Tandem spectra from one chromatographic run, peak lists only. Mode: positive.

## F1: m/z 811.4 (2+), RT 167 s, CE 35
666.2 / 140
679.9 / 291
680.5 / 356
722.7 / 126
736.7 / 999
737.4 / 182
788.2 / 167
793.6 / 76
1164.6 / 108
1165.5 / 166

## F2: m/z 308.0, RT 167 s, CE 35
175.0 / 94
202.0 / 337
208.1 / 78
209.2 / 113
223.0 / 31
237.9 / 35
244.1 / 918
245.0 / 177
266.0 / 545
280.0 / 999

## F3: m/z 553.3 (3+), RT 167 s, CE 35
426.0 / 395
541.6 / 605
575.5 / 547
576.4 / 269
622.0 / 296
631.9 / 435
669.3 / 270
676.6 / 348
690.6 / 999
747.2 / 416

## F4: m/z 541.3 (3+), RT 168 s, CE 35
482.1 / 20
491.4 / 112
497.8 / 35
509.6 / 52
525.8 / 24
680.1 / 58
736.6 / 999

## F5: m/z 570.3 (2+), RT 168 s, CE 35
408.5 / 22
449.0 / 25
483.0 / 70
491.9 / 57
506.0 / 76
539.6 / 63
541.5 / 999
561.6 / 138

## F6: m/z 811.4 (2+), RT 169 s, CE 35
666.2 / 126
680.4 / 614
722.8 / 146
728.1 / 74
736.4 / 249
737.0 / 999
788.6 / 252
793.6 / 123
1164.6 / 75
1165.5 / 202

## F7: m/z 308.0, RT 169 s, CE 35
175.1 / 74
180.2 / 29
202.0 / 309
208.2 / 61
209.2 / 95
238.0 / 31
244.0 / 908
245.1 / 145
266.0 / 519
280.1 / 999

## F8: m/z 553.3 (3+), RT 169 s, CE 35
451.5 / 220
457.1 / 348
541.7 / 372
575.5 / 498
621.9 / 308
632.1 / 770
676.3 / 219
677.0 / 266
690.5 / 999
701.6 / 299

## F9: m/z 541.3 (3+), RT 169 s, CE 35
491.4 / 103
497.9 / 37
509.4 / 63
510.1 / 30
525.7 / 59
582.8 / 21
680.1 / 46
736.5 / 999
737.4 / 67

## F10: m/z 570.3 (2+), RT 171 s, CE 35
408.4 / 31
440.4 / 29
482.8 / 33
483.4 / 32
491.8 / 38
505.9 / 65
539.6 / 83
541.5 / 999
548.2 / 24
561.5 / 117

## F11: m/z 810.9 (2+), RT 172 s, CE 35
666.0 / 210
680.0 / 592
736.5 / 999
737.4 / 114
788.0 / 188
793.4 / 92
1065.4 / 115
1164.5 / 238
1165.6 / 91
1221.5 / 95

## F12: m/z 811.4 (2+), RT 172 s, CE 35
666.1 / 146
680.1 / 531
680.9 / 125
722.7 / 120
728.1 / 92
736.7 / 999
737.4 / 347
788.3 / 205
1164.5 / 101
1165.5 / 185

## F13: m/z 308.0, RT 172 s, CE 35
175.1 / 89
180.2 / 36
202.1 / 288
208.1 / 93
209.2 / 79
238.0 / 32
244.1 / 864
245.2 / 111
266.0 / 461
280.0 / 999

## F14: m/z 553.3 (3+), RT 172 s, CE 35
481.2 / 145
532.4 / 172
533.5 / 227
542.1 / 170
575.5 / 371
621.8 / 171
632.0 / 408
676.5 / 271
690.5 / 999
701.4 / 201

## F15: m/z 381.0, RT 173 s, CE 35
312.0 / 414
313.0 / 999

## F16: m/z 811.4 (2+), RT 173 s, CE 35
666.2 / 141
680.2 / 550
681.0 / 160
722.8 / 157
736.8 / 999
737.5 / 323
788.5 / 172
793.6 / 87
1164.5 / 95
1165.5 / 211

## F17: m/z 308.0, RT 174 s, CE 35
175.0 / 97
180.1 / 31
202.1 / 294
208.1 / 72
209.2 / 77
238.1 / 30
244.1 / 913
245.1 / 122
265.9 / 486
280.0 / 999

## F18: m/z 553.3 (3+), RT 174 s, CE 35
425.9 / 279
538.4 / 253
541.8 / 372
575.5 / 385
622.0 / 295
632.0 / 630
676.3 / 275
690.5 / 999
701.5 / 248
733.0 / 335

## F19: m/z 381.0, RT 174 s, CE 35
311.9 / 312
312.9 / 999

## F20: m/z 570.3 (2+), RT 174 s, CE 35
483.0 / 52
491.9 / 38
505.8 / 50
506.4 / 25
539.5 / 70
541.5 / 999
561.3 / 79
561.9 / 55

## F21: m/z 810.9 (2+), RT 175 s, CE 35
666.1 / 232
679.8 / 528
680.4 / 415
722.5 / 271
736.3 / 999
737.0 / 739
787.8 / 205
788.5 / 183
1164.5 / 244
1165.5 / 153

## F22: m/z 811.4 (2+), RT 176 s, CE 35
666.2 / 107
680.2 / 468
681.0 / 209
723.1 / 150
736.7 / 999
737.5 / 326
788.5 / 175
793.7 / 113
1164.6 / 103
1165.5 / 173

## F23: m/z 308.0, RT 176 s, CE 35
175.1 / 94
180.1 / 36
202.0 / 304
208.2 / 84
209.2 / 93
216.1 / 25
244.1 / 880
245.1 / 139
266.0 / 516
280.0 / 999

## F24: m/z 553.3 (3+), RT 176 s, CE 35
379.2 / 337
451.7 / 340
456.9 / 466
474.0 / 316
539.8 / 562
542.1 / 408
623.4 / 326
632.5 / 323
637.0 / 563
691.0 / 999

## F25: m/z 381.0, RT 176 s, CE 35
312.0 / 356
313.0 / 999

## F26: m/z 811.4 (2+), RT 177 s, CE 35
666.4 / 118
680.3 / 603
680.9 / 183
722.9 / 139
736.8 / 999
737.5 / 324
788.6 / 208
793.7 / 114
1164.7 / 98
1165.6 / 232

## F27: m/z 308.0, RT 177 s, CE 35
175.2 / 99
180.1 / 31
202.1 / 301
208.1 / 75
209.2 / 76
237.9 / 36
244.1 / 897
245.1 / 141
266.0 / 534
280.1 / 999

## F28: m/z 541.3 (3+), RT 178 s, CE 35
491.3 / 102
497.7 / 47
509.6 / 95
525.7 / 47
582.8 / 22
626.2 / 22
679.8 / 37
680.4 / 21
736.5 / 999

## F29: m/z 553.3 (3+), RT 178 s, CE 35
456.9 / 303
538.6 / 488
542.2 / 564
575.5 / 374
631.9 / 999
632.8 / 340
676.4 / 373
690.2 / 781
691.1 / 999
701.6 / 444

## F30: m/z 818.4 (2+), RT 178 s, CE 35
680.0 / 594
688.0 / 129
736.5 / 680
777.8 / 392
786.5 / 999
801.0 / 185
1065.4 / 181
1164.5 / 350
1165.6 / 162
1221.5 / 139

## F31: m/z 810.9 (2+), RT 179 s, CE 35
666.0 / 158
679.7 / 290
680.4 / 294
722.6 / 169
736.6 / 999
788.1 / 208
793.1 / 93
1065.4 / 86
1164.5 / 213
1165.6 / 90

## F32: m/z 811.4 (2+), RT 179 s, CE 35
666.2 / 111
679.9 / 134
680.5 / 457
722.7 / 88
728.0 / 86
736.9 / 999
788.3 / 113
793.5 / 83
1164.6 / 110
1165.5 / 124

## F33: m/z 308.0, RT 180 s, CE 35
175.2 / 66
202.0 / 264
208.1 / 79
209.1 / 107
223.0 / 31
238.1 / 34
244.0 / 815
245.1 / 134
266.0 / 478
280.0 / 999

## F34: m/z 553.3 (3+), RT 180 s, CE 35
489.5 / 200
532.3 / 181
542.1 / 474
575.5 / 332
631.8 / 226
632.5 / 230
676.5 / 263
690.6 / 999
701.6 / 349
733.1 / 366

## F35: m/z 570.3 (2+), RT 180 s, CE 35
408.4 / 23
483.0 / 49
491.8 / 33
506.0 / 76
539.5 / 59
541.5 / 999
561.6 / 126

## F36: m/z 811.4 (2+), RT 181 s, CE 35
666.1 / 175
679.8 / 84
680.5 / 528
722.8 / 113
728.1 / 80
737.0 / 999
788.5 / 210
793.6 / 156
1165.6 / 212
1222.5 / 99

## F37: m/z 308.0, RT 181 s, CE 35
175.1 / 80
180.2 / 42
202.1 / 309
208.1 / 54
209.2 / 87
244.1 / 960
245.1 / 131
266.1 / 546
280.0 / 999

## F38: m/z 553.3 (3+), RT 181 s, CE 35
426.0 / 542
466.6 / 437
481.1 / 402
541.7 / 627
631.9 / 848
676.2 / 482
690.3 / 999
691.0 / 753
701.5 / 446
733.1 / 665

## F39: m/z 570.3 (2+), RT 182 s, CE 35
408.4 / 29
449.0 / 26
483.0 / 62
492.0 / 51
506.0 / 76
539.6 / 66
541.5 / 999
561.3 / 79
562.0 / 63

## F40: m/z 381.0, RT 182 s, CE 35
312.0 / 314
313.0 / 999

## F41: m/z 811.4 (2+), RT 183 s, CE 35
666.1 / 103
680.2 / 374
680.9 / 91
722.8 / 91
736.9 / 999
788.2 / 142
793.5 / 92
1066.5 / 64
1164.5 / 80
1165.5 / 124

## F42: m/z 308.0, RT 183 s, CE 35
175.0 / 61
202.0 / 286
208.1 / 61
209.2 / 103
216.1 / 29
238.0 / 30
244.1 / 985
245.1 / 129
265.9 / 541
280.0 / 999

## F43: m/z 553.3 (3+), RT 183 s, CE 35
425.9 / 201
451.2 / 201
533.5 / 273
541.8 / 475
575.5 / 491
632.0 / 671
676.5 / 268
681.6 / 209
690.5 / 999
701.6 / 221

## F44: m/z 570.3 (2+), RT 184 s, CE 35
449.0 / 22
483.0 / 60
492.0 / 55
505.9 / 69
539.6 / 74
541.5 / 999
542.3 / 139
561.6 / 143
562.4 / 25

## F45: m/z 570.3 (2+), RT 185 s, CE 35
408.5 / 29
449.0 / 22
483.0 / 53
492.0 / 54
506.0 / 72
539.3 / 52
541.5 / 999
548.7 / 20
561.6 / 135

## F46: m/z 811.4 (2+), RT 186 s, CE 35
666.2 / 106
680.1 / 433
680.9 / 120
722.9 / 90
736.9 / 999
788.4 / 218
793.7 / 80
1066.5 / 52
1164.7 / 88
1165.5 / 138

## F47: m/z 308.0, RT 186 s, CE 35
175.1 / 85
180.1 / 34
202.1 / 271
208.1 / 97
209.2 / 79
238.0 / 29
244.1 / 850
245.2 / 121
265.9 / 425
280.0 / 999

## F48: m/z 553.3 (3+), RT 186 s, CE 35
457.3 / 212
541.8 / 347
575.3 / 228
621.9 / 333
631.7 / 260
632.6 / 315
676.5 / 238
690.6 / 999
733.6 / 214
747.0 / 195

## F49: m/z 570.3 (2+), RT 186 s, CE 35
449.0 / 22
483.1 / 49
492.1 / 59
505.9 / 52
506.5 / 24
539.3 / 40
540.0 / 28
541.5 / 999
548.3 / 26
561.5 / 141

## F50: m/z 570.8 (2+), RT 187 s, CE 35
449.1 / 35
483.0 / 88
491.8 / 41
492.5 / 41
505.8 / 87
506.6 / 68
539.5 / 119
541.3 / 999
542.0 / 779
561.5 / 262

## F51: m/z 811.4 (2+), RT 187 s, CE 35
666.3 / 131
680.2 / 640
680.9 / 171
722.9 / 175
736.8 / 999
737.5 / 352
788.5 / 289
1066.4 / 117
1165.6 / 195
1222.5 / 114

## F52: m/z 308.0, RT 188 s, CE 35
175.1 / 97
180.2 / 21
202.1 / 252
208.1 / 75
209.2 / 99
238.1 / 28
244.1 / 839
245.1 / 134
266.1 / 483
280.0 / 999

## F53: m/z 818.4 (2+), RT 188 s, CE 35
665.9 / 227
680.0 / 741
736.5 / 999
777.8 / 483
786.4 / 743
787.0 / 412
801.0 / 216
1065.4 / 222
1164.5 / 441
1221.6 / 208

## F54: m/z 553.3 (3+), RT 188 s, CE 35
468.3 / 635
533.6 / 709
541.7 / 715
547.5 / 392
621.7 / 540
631.8 / 403
676.6 / 471
681.9 / 387
690.6 / 999
701.5 / 409

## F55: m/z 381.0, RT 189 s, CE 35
312.0 / 326
313.0 / 999

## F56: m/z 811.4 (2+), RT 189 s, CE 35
666.2 / 145
679.7 / 152
680.5 / 518
722.7 / 150
736.7 / 999
737.4 / 257
788.2 / 151
793.6 / 84
1164.5 / 102
1165.6 / 206

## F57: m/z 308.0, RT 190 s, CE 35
175.1 / 92
180.0 / 29
202.1 / 272
208.0 / 76
209.2 / 94
216.1 / 31
244.1 / 882
245.1 / 122
266.0 / 488
280.0 / 999

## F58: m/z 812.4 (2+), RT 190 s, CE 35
680.6 / 349
681.4 / 506
723.9 / 171
737.1 / 597
737.9 / 999
738.5 / 193
789.2 / 258
794.5 / 149
1166.5 / 179
1167.5 / 131

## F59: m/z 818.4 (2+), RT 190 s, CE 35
666.0 / 180
680.0 / 566
736.5 / 579
778.0 / 457
786.6 / 999
801.2 / 210
1065.4 / 142
1164.5 / 387
1165.5 / 179
1221.5 / 154

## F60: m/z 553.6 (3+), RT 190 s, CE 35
425.9 / 204
457.1 / 214
541.9 / 393
575.5 / 387
622.0 / 196
632.0 / 512
676.5 / 278
690.5 / 999
701.5 / 257
733.0 / 197

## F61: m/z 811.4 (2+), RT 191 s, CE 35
666.6 / 156
680.2 / 579
680.9 / 233
722.8 / 123
728.0 / 99
736.8 / 999
737.5 / 342
788.5 / 273
1164.6 / 105
1165.6 / 207

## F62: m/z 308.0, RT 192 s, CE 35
175.1 / 87
180.1 / 35
202.0 / 307
208.1 / 82
209.1 / 94
238.0 / 34
244.1 / 949
245.0 / 133
265.9 / 497
280.1 / 999

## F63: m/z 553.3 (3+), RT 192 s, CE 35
468.0 / 261
533.5 / 261
538.5 / 231
541.8 / 450
575.4 / 465
621.8 / 231
632.0 / 882
676.6 / 361
690.4 / 999
733.0 / 253

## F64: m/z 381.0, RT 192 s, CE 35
312.0 / 335
313.0 / 999

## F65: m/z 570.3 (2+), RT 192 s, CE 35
408.3 / 31
483.0 / 58
491.9 / 51
505.9 / 76
539.3 / 57
540.1 / 45
541.5 / 999
542.4 / 93
561.3 / 90
562.1 / 78

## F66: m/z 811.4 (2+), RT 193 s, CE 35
666.5 / 83
680.1 / 519
681.0 / 105
723.1 / 105
736.6 / 999
737.4 / 167
788.1 / 179
793.2 / 73
1164.5 / 130
1165.5 / 116

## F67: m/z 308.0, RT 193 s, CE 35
175.1 / 76
180.1 / 36
202.1 / 281
208.2 / 74
209.3 / 72
238.0 / 21
244.0 / 796
245.1 / 119
265.9 / 457
280.0 / 999

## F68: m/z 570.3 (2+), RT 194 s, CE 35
408.3 / 24
483.0 / 56
492.0 / 44
506.1 / 80
539.3 / 41
540.0 / 31
541.5 / 999
548.4 / 25
561.3 / 80
562.0 / 52

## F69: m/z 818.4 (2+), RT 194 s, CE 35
665.9 / 158
680.0 / 490
736.3 / 402
736.9 / 193
744.3 / 210
777.7 / 369
786.6 / 999
1065.5 / 169
1164.5 / 413
1165.6 / 120

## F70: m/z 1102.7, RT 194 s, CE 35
485.2 / 309
486.2 / 230
607.3 / 140
647.3 / 178
648.2 / 338
665.2 / 787
666.3 / 999
893.2 / 161
1044.4 / 327
1084.6 / 598

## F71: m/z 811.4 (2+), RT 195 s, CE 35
666.1 / 160
680.1 / 537
681.0 / 84
722.6 / 159
736.6 / 999
737.4 / 147
788.1 / 182
793.5 / 86
1164.5 / 146
1165.5 / 110

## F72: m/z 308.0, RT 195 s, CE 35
175.1 / 96
180.2 / 28
202.0 / 249
208.1 / 75
209.2 / 96
238.1 / 33
244.1 / 850
245.1 / 107
265.9 / 469
280.0 / 999

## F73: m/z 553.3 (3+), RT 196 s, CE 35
426.0 / 225
533.5 / 200
541.9 / 521
575.5 / 320
622.0 / 290
632.0 / 527
676.5 / 300
690.5 / 999
691.5 / 221
733.0 / 204

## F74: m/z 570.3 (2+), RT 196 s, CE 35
408.5 / 21
449.1 / 25
483.1 / 58
491.8 / 43
506.1 / 71
539.6 / 73
541.5 / 999
561.5 / 132

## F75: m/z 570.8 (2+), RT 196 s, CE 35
449.0 / 25
482.7 / 34
483.4 / 40
492.1 / 51
506.0 / 93
539.2 / 39
540.0 / 34
541.5 / 999
542.4 / 83
561.6 / 122

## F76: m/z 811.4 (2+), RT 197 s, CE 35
666.2 / 137
680.3 / 596
722.7 / 117
736.5 / 261
737.2 / 999
788.2 / 144
793.5 / 81
1066.4 / 81
1164.6 / 96
1165.6 / 200

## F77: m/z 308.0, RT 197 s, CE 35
175.1 / 85
180.1 / 31
202.1 / 286
208.1 / 83
209.1 / 79
238.0 / 31
244.1 / 869
245.2 / 121
266.0 / 502
280.0 / 999

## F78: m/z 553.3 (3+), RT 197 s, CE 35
481.1 / 262
542.2 / 261
575.5 / 385
621.9 / 207
632.1 / 573
677.1 / 229
690.5 / 999
701.6 / 317
732.8 / 237
747.0 / 219

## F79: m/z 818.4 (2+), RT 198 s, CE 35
665.9 / 189
680.1 / 485
736.6 / 667
777.7 / 330
778.4 / 147
786.6 / 999
1065.5 / 191
1164.6 / 407
1165.6 / 152
1221.6 / 145

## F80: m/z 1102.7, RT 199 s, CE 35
485.3 / 187
486.3 / 211
504.4 / 85
647.2 / 105
648.2 / 260
665.3 / 597
666.4 / 999
892.5 / 140
1044.4 / 332
1084.6 / 388

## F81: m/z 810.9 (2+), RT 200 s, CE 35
665.8 / 167
680.0 / 982
722.5 / 217
736.3 / 999
737.0 / 763
788.0 / 329
793.6 / 189
1164.6 / 321
1165.6 / 125
1221.6 / 152

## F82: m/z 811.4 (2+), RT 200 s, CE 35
666.4 / 121
679.9 / 156
680.6 / 335
722.9 / 87
736.9 / 999
788.5 / 130
793.5 / 76
1066.5 / 64
1164.7 / 55
1165.6 / 106

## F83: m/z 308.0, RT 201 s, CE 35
175.1 / 78
180.1 / 35
202.1 / 267
208.1 / 74
209.2 / 74
238.1 / 32
244.1 / 875
245.1 / 106
266.0 / 449
280.0 / 999

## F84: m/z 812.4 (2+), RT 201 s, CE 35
667.0 / 148
680.6 / 634
681.3 / 291
723.3 / 116
737.1 / 999
737.9 / 788
788.9 / 168
789.6 / 234
1165.5 / 133
1166.6 / 162

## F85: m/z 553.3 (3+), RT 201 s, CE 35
430.7 / 848
455.2 / 527
460.6 / 623
508.2 / 516
527.9 / 677
542.1 / 945
584.5 / 536
669.1 / 579
732.8 / 999
747.0 / 875

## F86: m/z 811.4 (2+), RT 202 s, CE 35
666.5 / 132
679.9 / 229
680.5 / 420
723.1 / 108
736.7 / 999
737.5 / 163
788.2 / 141
793.4 / 94
1164.6 / 118
1165.6 / 152

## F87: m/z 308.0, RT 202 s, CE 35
175.1 / 82
180.1 / 29
202.1 / 267
208.1 / 77
209.1 / 70
244.1 / 839
245.2 / 106
266.0 / 437
280.0 / 999

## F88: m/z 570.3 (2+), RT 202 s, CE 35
408.4 / 25
449.0 / 30
483.0 / 57
491.8 / 35
505.8 / 39
539.5 / 64
541.5 / 999
561.5 / 148

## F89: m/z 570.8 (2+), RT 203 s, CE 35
408.2 / 22
440.5 / 21
482.7 / 33
483.6 / 29
492.0 / 56
505.9 / 68
539.6 / 59
541.5 / 999
542.4 / 94
561.6 / 125

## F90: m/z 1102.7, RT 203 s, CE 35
485.3 / 236
486.2 / 254
647.3 / 217
648.4 / 294
665.3 / 665
666.4 / 999
892.5 / 173
971.4 / 200
1044.4 / 290
1084.4 / 561

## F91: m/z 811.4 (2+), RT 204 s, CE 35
666.2 / 130
680.2 / 494
681.0 / 133
722.8 / 121
736.3 / 143
737.0 / 999
788.5 / 224
793.7 / 94
1164.5 / 102
1165.5 / 138

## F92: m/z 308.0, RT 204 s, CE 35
175.0 / 82
180.2 / 34
202.0 / 315
208.2 / 69
209.2 / 111
238.1 / 27
244.1 / 867
245.1 / 147
265.9 / 464
280.0 / 999

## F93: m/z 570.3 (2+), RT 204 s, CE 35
408.5 / 30
449.1 / 24
483.0 / 53
492.0 / 48
506.0 / 87
539.4 / 64
541.5 / 999
548.6 / 29
561.5 / 133

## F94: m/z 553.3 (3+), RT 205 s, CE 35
425.9 / 195
533.5 / 231
541.9 / 241
575.5 / 378
632.1 / 397
677.0 / 213
681.8 / 271
690.5 / 999
701.5 / 210
732.8 / 208

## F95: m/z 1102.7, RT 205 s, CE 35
485.4 / 195
486.4 / 201
647.2 / 205
648.3 / 420
665.3 / 637
666.2 / 999
892.5 / 147
971.5 / 95
1044.4 / 158
1084.6 / 440

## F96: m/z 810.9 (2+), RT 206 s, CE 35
666.0 / 265
680.1 / 990
722.6 / 263
736.3 / 999
736.9 / 817
788.1 / 279
793.6 / 141
1065.4 / 131
1164.5 / 293
1165.5 / 161

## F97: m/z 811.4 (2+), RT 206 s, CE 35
666.2 / 146
680.2 / 410
680.9 / 156
722.7 / 118
736.9 / 999
788.3 / 144
788.9 / 99
793.5 / 103
1164.6 / 80
1165.6 / 147

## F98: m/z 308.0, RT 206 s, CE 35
175.1 / 72
180.1 / 32
202.0 / 289
208.0 / 77
209.2 / 99
238.0 / 22
244.1 / 938
245.1 / 122
266.0 / 455
280.0 / 999

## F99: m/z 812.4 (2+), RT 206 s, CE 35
680.3 / 190
681.2 / 521
723.8 / 150
736.8 / 300
737.7 / 999
738.5 / 107
789.4 / 275
1165.6 / 94
1166.5 / 115
1167.6 / 107

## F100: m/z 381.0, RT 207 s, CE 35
312.0 / 309
313.0 / 999

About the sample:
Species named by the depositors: Spinacia oleracea
Instrument: LTQ-FT (Thermo Fisher Scientific)
Sample: cultivar: Wasesaradaakari; organism: Spinacia oleracea; tissue: leaf
Project: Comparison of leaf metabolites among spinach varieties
